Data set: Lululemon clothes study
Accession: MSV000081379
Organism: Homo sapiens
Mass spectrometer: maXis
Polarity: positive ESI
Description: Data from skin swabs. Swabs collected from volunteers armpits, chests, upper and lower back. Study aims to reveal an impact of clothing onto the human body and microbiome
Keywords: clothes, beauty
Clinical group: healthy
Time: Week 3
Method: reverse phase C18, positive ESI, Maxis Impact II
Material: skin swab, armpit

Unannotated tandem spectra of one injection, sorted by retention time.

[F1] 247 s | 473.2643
(95.0848,8)
(111.0797,11)
(112.1211,9)
(116.0154,21)
(135.1146,8)
(155.0853,10)
(162.0223,35)
(163.0746,14)
(173.1194,9)
(175.1039,11)
(177.1294,17)
(179.0470,100)
(180.0344,10)
(181.0497,11)
(187.1511,9)
(195.1413,35)
(209.1211,11)
(223.1729,9)
(233.0826,17)
(261.1089,19)
(277.2202,25)
(278.2228,10)
(279.2286,9)
(296.1958,9)
(309.0829,11)
(309.1389,10)
(437.2518,11)
(473.2670,66)

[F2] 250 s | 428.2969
(85.0288,5)
(93.0704,9)
(97.1028,5)
(99.0374,6)
(125.0899,5)
(133.1149,5)
(135.1191,5)
(143.0900,5)
(145.0450,5)
(149.0972,8)
(161.0943,5)
(183.0930,5)
(189.1249,6)
(189.1654,5)
(197.1248,6)
(209.1270,5)
(211.9990,8)
(220.1838,5)
(223.1279,5)
(225.1859,7)
(227.0809,5)
(267.1993,7)
(268.1246,5)
(276.1303,6)
(299.1434,6)
(373.2775,6)
(401.0992,6)
(428.2986,100)

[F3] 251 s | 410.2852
(81.0689,7)
(95.0804,8)
(101.0752,11)
(147.1176,7)
(168.0660,7)
(182.0707,8)
(191.0683,7)
(207.0971,7)
(213.1371,9)
(215.1678,7)
(237.1503,10)
(240.1221,8)
(250.1617,7)
(254.1938,7)
(273.1963,8)
(277.1538,7)
(281.1366,7)
(297.2383,7)
(308.1554,7)
(309.1770,7)
(373.2044,7)
(375.2442,7)
(377.2278,10)
(390.2372,8)
(394.2725,9)
(399.7204,7)
(408.2602,15)
(410.2871,100)

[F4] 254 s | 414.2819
(95.0669,29)
(122.0301,64)
(141.1310,30)
(147.1178,31)
(157.1044,39)
(161.1349,27)
(163.1204,28)
(165.1307,30)
(167.0942,27)
(179.1432,89)
(195.0947,29)
(197.0886,29)
(197.1921,38)
(209.9483,27)
(214.0920,27)
(231.1656,28)
(241.1418,28)
(241.1909,33)
(252.1566,27)
(260.1919,26)
(273.1077,31)
(277.2118,100)
(295.2276,48)
(332.2011,26)
(345.2005,29)
(397.1608,28)
(398.2252,27)
(399.2231,33)

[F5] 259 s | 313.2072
(81.0673,38)
(91.0560,25)
(95.0864,30)
(107.0845,29)
(109.0678,24)
(123.0760,27)
(130.0494,27)
(139.0035,25)
(139.1068,27)
(141.1223,23)
(147.1156,27)
(148.0785,24)
(149.0571,100)
(177.1497,33)
(189.1105,25)
(192.0748,33)
(223.1701,27)
(233.1899,25)
(235.1494,25)
(248.1128,34)
(257.1685,25)
(269.1827,30)
(271.1435,27)
(294.1740,25)
(294.2179,28)
(295.1906,44)
(296.1937,24)
(297.2084,25)

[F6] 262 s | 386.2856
(85.0304,5)
(95.0745,7)
(99.0453,5)
(99.0790,6)
(109.0980,6)
(111.1173,5)
(121.1019,5)
(125.1016,8)
(131.0915,6)
(176.1487,5)
(189.1132,5)
(189.1634,9)
(205.1653,6)
(207.1711,10)
(228.1323,5)
(229.0959,7)
(245.1036,6)
(245.1379,5)
(250.1521,6)
(255.1503,6)
(290.0852,7)
(291.1920,7)
(307.2260,5)
(317.2016,6)
(333.2068,6)
(367.2056,7)
(384.2753,9)
(386.2890,100)

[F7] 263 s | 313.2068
(83.0885,20)
(84.0414,24)
(95.0502,37)
(101.0728,22)
(105.0316,24)
(107.0818,22)
(123.0686,25)
(123.1172,24)
(129.0645,82)
(130.0495,100)
(133.0662,23)
(134.0858,20)
(145.0855,19)
(147.0762,27)
(149.0583,33)
(158.1483,22)
(167.1447,75)
(168.1454,20)
(189.1264,22)
(213.0928,28)
(228.0624,20)
(235.0839,24)
(271.1406,23)
(285.1265,20)
(297.2095,20)
(297.2407,20)
(311.2055,23)
(313.2084,51)

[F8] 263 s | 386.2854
(81.0687,30)
(107.0921,31)
(113.0969,33)
(123.0465,30)
(125.0962,31)
(126.0983,31)
(143.0847,34)
(147.0731,39)
(149.0875,34)
(177.0665,27)
(186.1095,29)
(199.1311,41)
(205.0849,27)
(207.8548,31)
(209.0538,33)
(213.1102,28)
(227.0831,31)
(288.1103,31)
(333.1840,33)
(367.2005,31)
(367.2646,60)
(369.2603,30)
(371.2743,30)
(375.1716,31)
(379.6711,34)
(384.1974,31)
(384.2757,69)
(386.2860,100)

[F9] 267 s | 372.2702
(85.0277,22)
(85.0653,17)
(111.1173,20)
(137.0192,23)
(147.1127,20)
(149.0952,25)
(151.0787,18)
(167.0708,19)
(169.0898,18)
(175.0693,16)
(177.0961,18)
(183.1712,17)
(197.1386,15)
(201.1573,17)
(211.1356,16)
(229.1259,17)
(276.0772,16)
(279.1964,20)
(293.1936,15)
(297.2037,17)
(309.1173,20)
(312.0689,15)
(319.2229,18)
(353.2302,22)
(355.2235,18)
(356.2051,17)
(364.2787,17)
(372.2724,100)

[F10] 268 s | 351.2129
(153.0679,14)
(153.1221,13)
(159.1487,18)
(165.1279,17)
(171.0766,9)
(181.0803,12)
(199.0670,10)
(212.1119,12)
(217.1123,18)
(221.1510,10)
(222.0937,18)
(233.0889,13)
(243.0532,12)
(272.9953,10)
(273.1039,13)
(275.2043,10)
(286.1505,13)
(306.2075,16)
(313.1781,11)
(315.2007,14)
(333.1967,16)
(334.2072,10)
(335.2273,9)
(335.6577,8)
(347.1823,11)
(349.1944,18)
(349.2187,28)
(351.2082,100)

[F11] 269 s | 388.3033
(85.0277,12)
(97.0971,10)
(101.0233,11)
(133.0623,11)
(139.0011,12)
(144.0963,12)
(157.1007,9)
(163.0747,9)
(184.0730,10)
(187.1470,9)
(189.0918,11)
(207.1359,10)
(208.0713,10)
(209.1935,11)
(232.1084,10)
(233.0621,13)
(255.2081,11)
(276.1209,11)
(287.0244,11)
(311.2197,23)
(317.1917,10)
(321.1052,10)
(351.1948,16)
(361.1355,9)
(372.2170,9)
(374.2137,9)
(386.2895,24)
(388.3034,100)

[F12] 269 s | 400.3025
(85.0269,23)
(95.0767,17)
(110.0955,23)
(121.1043,25)
(123.1157,18)
(135.0661,18)
(139.0762,18)
(144.0997,20)
(157.0882,17)
(157.1381,26)
(159.0662,18)
(167.1021,21)
(179.1405,18)
(192.1823,23)
(193.1249,37)
(203.1824,27)
(206.0911,22)
(212.1269,18)
(220.0483,18)
(222.1923,23)
(227.0993,19)
(247.0848,19)
(300.2092,22)
(349.2047,17)
(372.7051,18)
(398.2533,18)
(398.2811,31)
(400.3068,100)

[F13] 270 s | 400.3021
(97.1007,30)
(111.0857,18)
(121.0799,18)
(123.0424,18)
(141.0934,22)
(171.0896,20)
(175.1298,23)
(183.0768,21)
(211.0979,26)
(233.0584,17)
(243.1214,17)
(245.1374,21)
(249.0727,24)
(249.1733,22)
(295.2088,17)
(299.1672,18)
(317.0773,17)
(321.2184,21)
(333.1703,17)
(345.1850,21)
(364.2710,17)
(367.2188,17)
(377.1771,20)
(383.2075,17)
(385.2764,17)
(398.1289,17)
(398.2826,22)
(400.3057,100)

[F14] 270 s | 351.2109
(105.0659,18)
(107.0841,16)
(113.0611,14)
(161.1320,15)
(169.1218,20)
(180.1221,16)
(181.0829,18)
(181.1231,16)
(184.0725,18)
(193.1437,12)
(195.0748,16)
(203.0541,16)
(207.1324,13)
(212.0857,29)
(217.1327,14)
(220.1658,18)
(233.1557,18)
(235.1730,16)
(281.0862,22)
(307.1455,14)
(314.2502,16)
(318.1811,22)
(333.2030,14)
(335.1907,20)
(349.1637,17)
(349.1934,16)
(349.2409,18)
(351.2133,100)

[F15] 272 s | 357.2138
(95.0800,28)
(122.1028,20)
(125.1295,25)
(139.0501,55)
(139.0801,28)
(139.1130,20)
(147.0736,29)
(151.1100,26)
(160.0988,100)
(162.1164,23)
(169.0944,31)
(179.1003,31)
(183.0520,22)
(189.1262,21)
(197.1575,32)
(203.1436,37)
(212.0793,28)
(215.0886,30)
(219.0879,21)
(219.1720,80)
(220.1777,21)
(221.1544,20)
(237.0849,23)
(246.0858,26)
(298.2473,34)
(319.1080,26)
(338.1568,21)
(341.0120,28)

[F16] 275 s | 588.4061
(95.0921,6)
(102.0929,6)
(108.0550,6)
(125.0922,9)
(155.1050,6)
(163.0262,7)
(189.1299,7)
(203.0800,6)
(203.1141,7)
(221.1187,6)
(229.0147,7)
(231.0838,6)
(236.2360,24)
(248.2379,6)
(264.2303,6)
(266.2470,36)
(283.1471,7)
(284.2560,23)
(285.2603,9)
(302.2697,100)
(303.2702,15)
(341.1681,7)
(355.2216,7)
(415.2467,10)
(436.2288,6)
(446.7650,7)
(461.2170,6)
(585.3362,6)

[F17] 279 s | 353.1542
(95.0860,7)
(99.0808,6)
(107.0813,6)
(109.1006,6)
(113.0611,4)
(119.0548,5)
(119.0852,6)
(137.1263,5)
(139.1180,5)
(143.1040,4)
(159.1234,5)
(165.1251,4)
(167.1059,11)
(181.1203,4)
(183.1387,4)
(189.0856,5)
(193.1581,5)
(209.1146,5)
(237.0211,4)
(240.2328,6)
(257.1036,6)
(279.1328,5)
(295.1841,7)
(304.1303,6)
(317.2083,7)
(335.2151,4)
(351.2051,5)
(353.1566,100)

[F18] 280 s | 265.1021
(93.0680,14)
(113.0975,16)
(176.0435,10)
(183.1071,12)
(191.0963,12)
(202.1223,14)
(209.1184,14)
(215.1251,16)
(219.1365,13)
(221.1043,8)
(247.1319,9)
(265.1048,100)

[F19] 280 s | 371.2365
(95.0899,44)
(107.0989,47)
(145.0464,73)
(149.0932,47)
(153.1275,41)
(155.0532,52)
(157.0958,41)
(159.1141,45)
(164.1140,44)
(169.1032,50)
(183.1044,41)
(207.1102,70)
(213.1580,48)
(227.0904,48)
(227.1603,47)
(231.1326,50)
(235.0853,50)
(235.1769,45)
(239.1739,86)
(246.1405,41)
(259.1717,69)
(260.0862,42)
(273.1936,61)
(279.2272,44)
(288.0883,48)
(311.1418,47)
(314.1737,48)
(355.2664,100)

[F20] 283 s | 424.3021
(93.0707,7)
(99.0835,6)
(109.1028,10)
(119.0918,8)
(121.1018,17)
(123.1153,7)
(131.0800,6)
(141.0840,6)
(147.0759,6)
(153.1245,9)
(165.1278,7)
(167.1428,7)
(177.1252,7)
(189.1602,7)
(202.0650,6)
(217.1899,11)
(234.1724,6)
(236.2279,7)
(263.2003,10)
(265.1391,8)
(313.1216,7)
(317.0667,6)
(329.2018,6)
(365.2358,8)
(393.2762,7)
(412.7324,8)
(422.2822,8)
(424.3047,100)

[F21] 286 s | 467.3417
(109.1261,14)
(137.1603,13)
(149.1634,17)
(158.1146,26)
(159.1500,16)
(175.0987,14)
(175.1861,20)
(201.2039,15)
(212.1786,13)
(213.2134,16)
(215.2318,13)
(225.2041,13)
(227.1779,19)
(227.2282,14)
(252.2148,16)
(321.3249,17)
(322.3276,14)
(339.3402,33)
(414.3893,100)
(415.3894,65)
(432.4031,92)
(433.3599,14)
(433.4034,39)
(450.4116,43)
(451.3620,15)
(451.4329,17)
(451.8852,24)
(465.3488,14)

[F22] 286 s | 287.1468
(113.0837,100)
(114.0877,13)
(125.1187,6)
(135.1454,7)
(137.1277,5)
(163.1828,7)
(168.0578,7)
(173.1669,5)
(174.9353,5)
(181.1698,5)
(200.0126,6)
(208.1611,5)
(227.1801,7)
(227.2221,6)
(240.2799,16)
(241.2840,6)
(242.2735,5)
(243.1547,6)
(245.2836,6)
(251.2587,8)
(253.2101,6)
(253.2482,14)
(254.2128,7)
(255.2077,5)
(263.2047,8)
(271.2629,14)
(285.1973,6)
(285.3503,14)

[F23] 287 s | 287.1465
(107.0834,12)
(113.0592,100)
(114.0630,6)
(115.0454,6)
(123.0424,7)
(133.1019,7)
(141.1289,6)
(147.1102,6)
(157.1002,7)
(159.1198,9)
(159.1386,8)
(175.1087,6)
(182.1054,5)
(183.1205,13)
(185.1385,5)
(197.1331,10)
(213.1625,22)
(225.1505,6)
(231.1702,14)
(236.1023,6)
(240.2329,8)
(249.1010,6)
(253.1941,45)
(263.1550,6)
(271.1458,7)
(271.2050,29)
(284.1494,7)
(285.2861,11)

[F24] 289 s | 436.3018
(91.0424,14)
(109.0613,12)
(121.0427,15)
(127.0396,11)
(133.0988,15)
(135.0843,12)
(140.1183,12)
(144.0936,12)
(149.0636,11)
(163.1155,15)
(177.1359,11)
(181.0834,12)
(193.1355,13)
(211.1299,12)
(245.1504,20)
(261.1818,12)
(279.1199,14)
(291.6986,16)
(307.2016,12)
(334.2675,18)
(371.1927,12)
(401.2734,17)
(419.2803,13)
(420.1574,12)
(420.3126,17)
(434.2289,20)
(434.2637,19)
(436.3014,100)

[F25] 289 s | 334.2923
(84.9533,19)
(99.0592,30)
(111.0774,24)
(119.0875,18)
(122.1011,21)
(165.1638,20)
(167.0720,20)
(175.1484,24)
(188.1313,20)
(189.0968,23)
(189.1269,23)
(201.0106,21)
(211.1009,23)
(258.1332,19)
(279.2297,19)
(280.2527,19)
(281.2733,20)
(289.1228,22)
(293.1732,27)
(299.2845,19)
(302.2236,22)
(313.0619,34)
(316.1597,29)
(316.2815,32)
(317.1697,19)
(319.2301,19)
(322.1402,20)
(334.2942,100)

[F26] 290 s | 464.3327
(91.0576,14)
(99.0472,10)
(99.0802,11)
(101.0654,12)
(117.0901,11)
(123.1154,11)
(125.0943,12)
(131.0823,9)
(133.0896,12)
(139.0712,9)
(155.1073,9)
(173.1143,18)
(189.1241,10)
(221.1480,10)
(245.1939,10)
(265.1067,9)
(269.1427,10)
(281.1330,11)
(286.1740,9)
(303.1520,9)
(323.1738,11)
(351.2119,9)
(387.2491,10)
(399.3061,10)
(414.2984,22)
(432.3091,14)
(453.3084,18)
(464.3338,100)

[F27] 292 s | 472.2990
(104.0701,22)
(107.0862,26)
(109.0633,27)
(123.0425,18)
(123.1198,22)
(125.0942,23)
(128.1170,21)
(195.0638,18)
(196.1361,19)
(221.1214,33)
(224.1284,18)
(225.1163,18)
(239.1570,17)
(251.1989,17)
(261.0976,25)
(275.0722,21)
(277.1802,17)
(283.0630,20)
(319.1929,18)
(353.1971,18)
(375.7013,22)
(420.2390,25)
(430.3047,18)
(436.2947,21)
(445.2503,18)
(445.3092,21)
(457.3284,18)
(472.3008,100)

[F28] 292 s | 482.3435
(85.0140,5)
(95.0863,4)
(97.0636,4)
(119.0703,5)
(127.1139,5)
(131.0848,4)
(133.0991,7)
(137.0497,5)
(143.0854,6)
(145.0517,7)
(147.1152,15)
(163.1457,4)
(173.0989,4)
(185.1281,6)
(191.1813,5)
(195.0974,5)
(243.2094,6)
(247.1441,5)
(261.2175,8)
(279.2271,5)
(285.1446,5)
(303.1976,5)
(303.2323,6)
(321.2369,4)
(343.1979,6)
(448.1848,4)
(469.2107,4)
(482.3477,100)

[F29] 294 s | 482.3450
(91.0538,19)
(109.1008,18)
(117.0709,16)
(121.1019,19)
(131.0322,24)
(135.1190,17)
(145.0535,18)
(165.0998,20)
(173.1288,18)
(176.0509,17)
(177.0935,19)
(195.1028,20)
(199.1514,18)
(204.1213,19)
(209.0516,17)
(230.2496,47)
(264.1724,19)
(293.1801,20)
(315.6677,18)
(324.6578,19)
(341.1935,19)
(419.2354,23)
(435.0603,18)
(447.2698,19)
(467.2580,20)
(467.3269,18)
(479.2845,20)
(482.3442,100)

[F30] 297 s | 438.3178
(81.0689,3)
(93.0696,5)
(95.0862,3)
(96.0635,3)
(99.0818,5)
(123.0735,3)
(123.1155,3)
(144.1047,6)
(149.1293,4)
(161.1331,4)
(163.1125,4)
(163.1507,3)
(165.1331,3)
(167.0709,3)
(172.1202,3)
(225.1912,3)
(228.0994,4)
(243.1061,3)
(261.1819,4)
(277.2161,7)
(320.2915,4)
(327.8955,3)
(337.2969,3)
(341.1716,3)
(379.2392,4)
(436.2494,3)
(436.2972,3)
(438.3208,100)

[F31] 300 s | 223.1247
(119.0875,12)
(129.0496,11)
(145.0715,23)
(149.0757,26)
(151.1472,24)
(154.0759,27)
(173.0514,23)
(187.1506,18)
(202.1056,52)
(203.0598,19)
(205.1596,16)
(206.9806,29)
(209.0716,15)
(223.1265,100)

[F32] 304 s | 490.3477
(95.0843,12)
(107.0843,15)
(149.0929,12)
(154.9314,14)
(157.0979,14)
(165.1255,15)
(173.0949,12)
(173.1276,15)
(196.1195,12)
(198.0878,12)
(210.1127,12)
(213.0471,12)
(219.1920,16)
(223.1339,16)
(239.0125,12)
(241.1385,14)
(245.1482,18)
(245.1942,15)
(281.1266,11)
(283.2107,12)
(291.1719,12)
(301.0927,13)
(359.2263,13)
(402.1849,14)
(442.2638,11)
(475.1563,12)
(488.3048,12)
(490.3529,100)

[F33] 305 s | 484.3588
(95.0854,12)
(99.0810,14)
(129.1018,11)
(133.0988,13)
(135.1214,16)
(143.1019,10)
(144.1042,10)
(173.1354,13)
(174.0906,11)
(177.1281,13)
(193.1855,11)
(197.0884,13)
(203.1792,11)
(227.1494,13)
(261.1497,11)
(281.2449,16)
(291.1922,11)
(305.2119,11)
(305.2508,10)
(314.2824,11)
(321.1438,19)
(323.0417,12)
(341.1678,11)
(431.2349,11)
(453.2452,11)
(469.3289,11)
(482.2909,10)
(484.3642,100)

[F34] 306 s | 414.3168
(85.0275,6)
(103.0407,3)
(123.1199,5)
(135.1190,4)
(145.0482,8)
(153.0877,3)
(159.1237,3)
(161.1322,4)
(165.1254,3)
(179.1508,4)
(183.0905,3)
(189.1626,4)
(193.0886,4)
(193.2021,4)
(204.1199,3)
(207.1212,3)
(226.1245,4)
(230.1552,4)
(233.2167,3)
(234.0843,3)
(263.1521,4)
(270.1862,4)
(283.2307,4)
(285.1779,3)
(293.2006,3)
(399.0956,3)
(412.3082,15)
(414.3215,100)

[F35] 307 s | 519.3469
(101.0913,12)
(125.0589,13)
(133.0829,13)
(160.1303,12)
(175.1276,12)
(184.0803,11)
(185.1119,12)
(203.1482,11)
(217.1508,12)
(226.0829,11)
(233.0832,11)
(234.1089,10)
(253.1600,11)
(263.1750,11)
(280.1660,12)
(295.0863,13)
(315.2260,18)
(344.1690,13)
(385.2421,10)
(410.0310,10)
(419.1586,10)
(465.1174,14)
(482.3333,12)
(483.3134,11)
(509.7953,12)
(512.2263,11)
(517.3057,41)
(519.3488,100)

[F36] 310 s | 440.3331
(99.0822,20)
(145.0500,13)
(165.1304,12)
(177.1385,12)
(179.1400,13)
(183.0931,14)
(205.1254,12)
(233.2257,17)
(243.1743,15)
(247.2376,12)
(249.0666,14)
(253.0519,13)
(258.0788,15)
(269.1689,12)
(271.1623,12)
(279.2337,12)
(285.1307,14)
(291.1886,12)
(337.2963,16)
(340.3258,15)
(366.1740,12)
(389.2426,16)
(422.2213,13)
(423.3023,16)
(425.2590,16)
(438.2683,24)
(438.3207,63)
(440.3346,100)

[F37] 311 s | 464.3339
(85.0303,11)
(93.0542,4)
(105.0686,9)
(111.0836,6)
(123.0446,7)
(125.0586,4)
(131.0845,5)
(147.1166,6)
(150.0986,5)
(156.0897,5)
(158.9653,4)
(171.1161,12)
(173.0933,5)
(179.1026,5)
(180.1462,5)
(185.1304,4)
(189.1049,4)
(189.1254,8)
(193.1188,5)
(215.0980,7)
(305.1767,9)
(307.1909,5)
(357.6949,5)
(387.2725,5)
(410.2801,4)
(450.2774,6)
(461.7552,6)
(464.3375,100)

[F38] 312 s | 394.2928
(85.0334,10)
(95.0841,10)
(105.0699,8)
(107.0923,9)
(113.0928,9)
(119.0744,10)
(122.1031,9)
(137.1333,10)
(145.1041,11)
(150.1010,11)
(153.0924,8)
(157.0527,9)
(161.1218,9)
(164.1082,13)
(174.0666,11)
(183.1711,10)
(216.1829,10)
(222.0935,9)
(233.1849,9)
(267.0231,9)
(267.1077,9)
(290.2453,15)
(319.1159,10)
(335.3011,15)
(337.1953,9)
(357.2218,9)
(392.2819,18)
(394.2952,100)

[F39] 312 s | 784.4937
(85.0252,5)
(125.0964,4)
(268.2621,55)
(269.2663,15)
(311.2181,7)
(370.2953,100)
(371.3217,41)
(372.3289,11)

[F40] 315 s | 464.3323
(87.0791,27)
(107.0862,22)
(125.0832,26)
(139.1158,21)
(150.1353,22)
(151.1081,24)
(157.1120,22)
(191.1370,26)
(193.1411,23)
(201.1009,23)
(201.1461,26)
(215.1652,28)
(219.1034,23)
(239.1694,21)
(275.2242,25)
(279.1198,22)
(285.2249,29)
(291.2004,22)
(303.1590,26)
(309.2259,30)
(349.1949,22)
(370.1442,30)
(382.9933,26)
(412.2795,30)
(421.2521,27)
(423.1098,24)
(431.2661,22)
(464.3364,100)

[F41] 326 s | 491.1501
(105.0340,17)
(147.0452,4)
(147.1176,4)
(149.0578,24)
(160.9887,8)
(169.0925,4)
(179.0014,6)
(215.0272,7)
(229.1653,5)
(267.0529,7)
(319.0523,7)
(333.1633,4)
(333.6579,4)
(334.0977,100)
(335.1003,11)
(371.0824,9)
(389.0920,11)
(397.1921,5)
(475.1080,16)
(476.1165,7)
(488.3289,11)
(489.2652,4)
(489.2978,7)
(489.3375,13)

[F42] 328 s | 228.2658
(97.0635,8)
(111.0774,6)
(112.1188,4)
(127.0755,10)
(127.1114,9)
(151.1130,6)
(152.1208,8)
(153.1295,5)
(157.1203,6)
(159.1261,7)
(166.1223,6)
(167.1841,7)
(169.1210,7)
(178.9961,10)
(185.1549,5)
(189.1105,6)
(191.1755,8)
(209.1466,4)
(209.1901,14)
(210.2049,5)
(211.1067,7)
(211.2051,10)
(215.0281,11)
(216.1246,11)
(228.2670,100)

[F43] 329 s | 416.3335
(85.0293,11)
(97.0655,11)
(107.0863,7)
(109.0988,6)
(125.0120,6)
(145.0405,9)
(166.1250,7)
(173.1354,8)
(175.1458,6)
(179.1908,9)
(189.0883,8)
(193.1218,9)
(199.0335,8)
(199.1459,6)
(220.0715,8)
(223.1339,8)
(223.1696,7)
(229.1489,8)
(241.1447,13)
(256.0801,6)
(273.2061,7)
(344.2610,7)
(353.2161,7)
(358.1626,9)
(380.2974,7)
(399.2388,7)
(400.2581,7)
(416.3367,100)

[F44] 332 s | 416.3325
(119.0918,25)
(123.1175,22)
(133.0619,22)
(134.0631,20)
(144.1040,25)
(162.1118,20)
(183.1038,30)
(189.0912,21)
(201.1149,21)
(218.0875,31)
(219.2065,22)
(221.1153,25)
(223.1336,22)
(229.1439,22)
(237.1501,23)
(245.1377,58)
(249.1859,22)
(262.1867,27)
(273.1071,24)
(355.1271,21)
(357.1264,28)
(383.2776,42)
(386.1838,30)
(398.3038,22)
(399.2423,21)
(409.2562,22)
(410.1591,22)
(416.3369,100)

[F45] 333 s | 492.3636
(85.0285,9)
(85.0634,6)
(86.0933,8)
(95.0845,6)
(106.0747,9)
(107.0873,6)
(108.0922,7)
(132.0715,10)
(141.1219,7)
(173.1039,7)
(175.1458,6)
(184.0726,11)
(189.0968,7)
(199.1498,6)
(224.1016,9)
(265.1790,6)
(278.2289,7)
(279.1583,7)
(319.1874,6)
(320.1951,9)
(455.3928,7)
(470.3108,6)
(474.7827,7)
(476.3170,6)
(489.2281,8)
(489.3367,32)
(490.3454,19)
(492.3661,100)

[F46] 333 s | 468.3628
(87.0791,8)
(91.0587,9)
(99.0651,11)
(99.0808,8)
(100.0845,9)
(101.0591,8)
(117.0923,9)
(119.0832,12)
(133.0804,8)
(137.1311,10)
(147.1272,10)
(157.0604,10)
(159.1425,9)
(173.1511,8)
(177.0935,12)
(178.1632,8)
(181.0509,10)
(193.1587,13)
(217.0331,8)
(239.1465,10)
(273.1566,8)
(297.0733,8)
(307.2652,13)
(409.3101,8)
(434.3046,8)
(449.3169,9)
(466.3533,15)
(468.3657,100)

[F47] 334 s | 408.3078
(95.0877,20)
(109.0966,13)
(130.0607,20)
(131.0277,18)
(144.1018,12)
(158.0828,17)
(163.1074,14)
(184.0753,18)
(195.1417,13)
(197.0855,24)
(215.1712,19)
(225.1403,15)
(227.1078,13)
(227.1588,12)
(265.1458,13)
(287.1992,15)
(291.1683,15)
(308.1273,14)
(311.2112,13)
(329.0503,13)
(329.1731,18)
(349.2348,15)
(361.2104,14)
(365.0965,15)
(391.1431,12)
(393.1300,17)
(394.3118,14)
(408.3120,100)

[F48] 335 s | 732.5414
(93.0984,11)
(115.0749,16)
(117.0906,22)
(155.1096,11)
(157.1178,13)
(175.1301,16)
(184.1131,10)
(201.1404,11)
(232.1382,10)
(233.1757,15)
(237.1226,11)
(247.1207,11)
(261.1528,12)
(263.1681,11)
(309.2328,11)
(320.1594,12)
(343.1864,13)
(349.2613,13)
(393.1381,10)
(400.2618,10)
(541.3291,10)
(547.3647,12)
(597.8760,12)
(598.2949,13)
(715.4163,12)
(715.5236,16)
(717.5219,11)
(732.5432,100)

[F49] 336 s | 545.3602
(99.0771,3)
(105.0722,3)
(109.0656,3)
(109.1051,3)
(159.1289,3)
(184.0755,3)
(189.1244,3)
(231.1353,3)
(241.1232,3)
(245.1476,3)
(258.2785,8)
(266.1035,3)
(271.2119,3)
(272.1540,3)
(273.1688,3)
(275.1254,3)
(277.1839,3)
(333.1672,3)
(337.0973,3)
(344.1319,3)
(383.2628,3)
(395.2184,3)
(400.2504,4)
(503.3163,6)
(504.3224,3)
(527.3998,3)
(543.3362,3)
(545.3655,100)

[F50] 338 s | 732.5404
(89.0544,20)
(97.0732,18)
(107.0821,17)
(147.0740,17)
(185.1142,19)
(191.1424,19)
(219.1063,17)
(227.1317,21)
(233.1736,36)
(297.1178,17)
(329.2344,18)
(377.2777,20)
(388.2020,25)
(413.2585,17)
(439.2595,19)
(447.2696,19)
(483.1899,18)
(529.3032,31)
(529.4269,22)
(537.1899,19)
(545.3815,27)
(580.1242,17)
(619.3674,17)
(657.3691,30)
(722.9357,21)
(729.4078,23)
(730.4147,17)
(732.5447,100)

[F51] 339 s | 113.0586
(90.6949,5)
(113.0588,100)
